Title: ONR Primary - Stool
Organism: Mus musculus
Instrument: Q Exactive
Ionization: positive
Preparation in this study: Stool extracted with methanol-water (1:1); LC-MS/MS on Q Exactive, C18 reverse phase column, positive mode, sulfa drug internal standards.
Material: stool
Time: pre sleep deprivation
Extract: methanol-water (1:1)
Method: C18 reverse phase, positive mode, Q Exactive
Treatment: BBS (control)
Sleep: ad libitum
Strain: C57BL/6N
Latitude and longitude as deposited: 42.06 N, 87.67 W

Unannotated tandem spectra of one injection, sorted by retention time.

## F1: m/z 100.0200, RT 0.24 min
56.9653 9
58.9538 5
58.9982 82
59.9990 5
71.9521 4
77.0085 57
78.0093 3
82.0139 100
83.0144 4
95.0189 11

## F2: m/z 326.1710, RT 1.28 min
70.0654 10
71.0856 6
83.0605 2
84.0807 2
95.0599 9
99.0804 3
109.0754 1
110.0713 21
112.0869 13
152.0939 7
153.0656 2
156.0767 15
165.1027 1
208.1573 2
264.1686 2
282.1791 2
308.1584 3
326.1688 100

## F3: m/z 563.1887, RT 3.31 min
70.0653 7
84.0812 4
116.0706 5
160.0964 4
264.0754 7
272.1216 4
280.2737 4
282.7526 4
291.0844 36
295.0935 100
296.0979 6
306.1585 4
563.1892 15

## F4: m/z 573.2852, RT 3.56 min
84.0809 24
132.0842 100
260.1425 7
288.1373 24
387.2059 24

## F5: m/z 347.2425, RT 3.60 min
81.0700 82
84.0809 100
93.0696 59
95.0608 39
108.9881 40
121.1012 62
126.0224 44
135.1171 53
145.1006 48
180.1019 43
218.1887 61

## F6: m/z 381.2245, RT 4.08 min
67.0546 3
69.0700 2
81.0700 4
84.0811 4
84.9419 2
93.0700 3
95.0859 3
99.0439 3
105.0699 3
107.0853 3
109.1012 3
119.0856 3
121.1009 3
123.1166 2
133.1005 2
149.0968 3
149.1325 3
161.0969 2
161.1330 3
179.1432 2
198.0127 2
211.0940 3
228.0468 4
318.2063 5
319.1880 3
337.2005 3
363.1747 4
381.2259 100

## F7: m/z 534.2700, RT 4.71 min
69.0703 4
81.0697 4
93.0699 4
109.1012 4
138.0533 4
311.3362 3
356.4240 4
371.2861 4
395.7055 4
429.2303 23
447.2436 39
465.2522 100
466.2574 8
483.2600 6
511.2607 5

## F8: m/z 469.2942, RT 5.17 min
81.0701 20
95.0855 28
105.0698 16
107.0857 20
109.1012 30
119.0855 28
121.1013 47
131.0856 17
133.1013 19
135.0805 84
135.1170 20
145.1011 23
147.1172 27
159.1167 42
161.1323 31
171.1166 24
173.1323 46
175.1480 20
185.1329 18
187.1486 23
205.1586 44
228.0482 36
327.1167 35
344.1729 23
345.1794 23
377.2855 35
379.3004 19
469.2903 100

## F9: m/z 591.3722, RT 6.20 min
277.0889 58
301.1539 4
337.8212 3
357.7482 3
499.3247 28
591.3717 100

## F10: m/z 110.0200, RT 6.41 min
67.0546 9
72.9374 3
77.9989 15
81.0700 3
87.0041 100
88.0042 4
90.9477 3
96.0093 8

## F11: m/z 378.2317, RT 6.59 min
65.0924 3
95.0856 6
109.1014 4
149.9811 4
195.2506 4
199.1503 6
319.1943 49
337.2047 100
355.2161 40

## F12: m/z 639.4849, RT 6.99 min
111.0068 5
124.1294 5
171.8770 5
217.8349 5
247.8405 5
321.2089 57
339.2205 100
340.2247 8
355.2459 9
357.2310 68
367.3620 5
639.4841 24

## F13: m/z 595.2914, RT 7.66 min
99.0416 54
163.1261 6
435.2528 8
462.2418 10
497.8849 7
535.2667 32
595.2926 100

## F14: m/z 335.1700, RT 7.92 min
72.9374 6
90.9478 5
283.1142 3
284.9402 3
331.1366 14
333.1514 40
335.1667 100

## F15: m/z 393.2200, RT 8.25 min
70.0263 3
179.2060 4
194.0595 4
206.9579 4
251.0686 4
307.1358 15
307.3455 5
309.1499 23
310.8123 4
311.1673 18
327.1621 17
329.1773 100
347.1866 42

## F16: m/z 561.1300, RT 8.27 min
55.9579 16
137.0249 15
150.9054 16
299.6992 17
525.3824 17
561.1283 100

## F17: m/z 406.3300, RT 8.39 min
95.0854 4
107.0854 3
121.1013 3
145.1013 2
147.1161 3
159.1169 4
163.1487 3
173.1330 2
187.1489 8
201.1643 15
203.1797 4
213.1641 3
215.1792 7
339.1827 2
360.3240 100
361.3265 10
406.3293 85

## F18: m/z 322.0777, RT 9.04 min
94.9614 2
238.0420 3
244.0169 3
281.0507 16
283.0305 15
284.0291 3
296.0714 3
299.0617 100
300.0634 5

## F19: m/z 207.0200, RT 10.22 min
115.9641 100
133.9744 26
165.9912 3
184.0007 12

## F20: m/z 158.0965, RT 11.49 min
90.9764 13
102.0599 4
102.0916 6
102.8637 3
117.9596 7
158.0965 100

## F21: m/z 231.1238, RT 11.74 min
51.0644 3
63.0331 3
69.9575 3
107.0602 14
124.0868 4
125.0706 5
132.9858 4
148.0867 34
149.0712 5
150.0663 16
150.0776 6
188.1187 4
189.1141 26
190.0969 17
203.1300 6
216.0988 4
231.1221 100

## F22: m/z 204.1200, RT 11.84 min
72.9373 7
90.9477 3
112.9667 10
113.9637 100
122.0712 5
130.9771 3
131.9742 36
154.9902 7
163.0975 3
187.0984 2

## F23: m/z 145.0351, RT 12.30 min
62.9295 6
78.9972 2
84.9598 23
97.0076 9
102.9703 4
103.9555 2
104.0085 3
121.9661 32
122.0192 100
